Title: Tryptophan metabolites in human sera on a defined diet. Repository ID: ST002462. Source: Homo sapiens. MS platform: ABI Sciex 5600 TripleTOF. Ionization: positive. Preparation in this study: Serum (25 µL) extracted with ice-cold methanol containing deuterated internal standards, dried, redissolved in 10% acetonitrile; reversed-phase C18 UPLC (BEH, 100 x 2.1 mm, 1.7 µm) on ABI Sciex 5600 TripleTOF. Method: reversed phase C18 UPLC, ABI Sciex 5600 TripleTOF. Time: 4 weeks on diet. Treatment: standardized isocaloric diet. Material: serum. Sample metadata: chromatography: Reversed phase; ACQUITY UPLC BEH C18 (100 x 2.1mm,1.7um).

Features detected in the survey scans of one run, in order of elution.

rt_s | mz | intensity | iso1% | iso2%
1106 | 161.148 | 1.0e2 | - | -
1106 | 167.158 | 1.0e2 | - | -
1106 | 163.163 | 1.0e2 | - | -
1106 | 143.119 | 9.4e1 | - | -
1106 | 320.236 | 8.2e1 | - | -
1106 | 135.129 | 7.8e1 | - | -
1106 | 242.310 | 7.7e1 | - | -
1106 | 430.357 | 7.4e1 | - | -
1106 | 155.121 | 7.1e1 | - | -
1106 | 380.796 | 6.2e1 | - | -
1106 | 297.276 | 5.1e1 | - | -
1106 | 83.091 | 5.1e1 | - | -
1106 | 379.362 | 4.8e1 | - | -
1106 | 137.108 | 4.7e1 | - | -
1106 | 145.136 | 4.3e1 | - | -
1106 | 445.418 | 4.3e1 | - | -
1109 | 179.161 | 2.1e2 | - | -
1109 | 225.207 | 1.7e2 | - | -
1109 | 157.136 | 1.3e2 | - | -
1109 | 153.141 | 9.2e1 | - | -
1109 | 125.104 | 8.9e1 | - | -
1109 | 139.124 | 8.1e1 | - | -
1109 | 341.200 | 7.4e1 | - | -
1109 | 121.111 | 7.0e1 | - | -
1109 | 229.167 | 6.0e1 | - | -
1109 | 123.127 | 5.5e1 | - | -
1109 | 97.961 | 4.1e1 | - | -
1109 | 144.995 | 3.8e1 | - | -
1111 | 264.296 | 3.2e2 | - | -
1111 | 463.399 | 1.8e2 | - | -
1111 | 273.197 | 1.4e2 | - | -
1111 | 450.420 | 1.4e2 | - | -
1111 | 370.355 | 1.3e2 | - | -
1111 | 421.373 | 1.3e2 | - | -
1111 | 171.155 | 1.2e2 | - | -
1111 | 357.187 | 1.2e2 | - | -
1111 | 239.261 | 1.2e2 | - | -
1111 | 277.243 | 1.0e2 | - | -
1111 | 256.290 | 1.0e2 | - | -
1111 | 308.280 | 1.0e2 | - | -
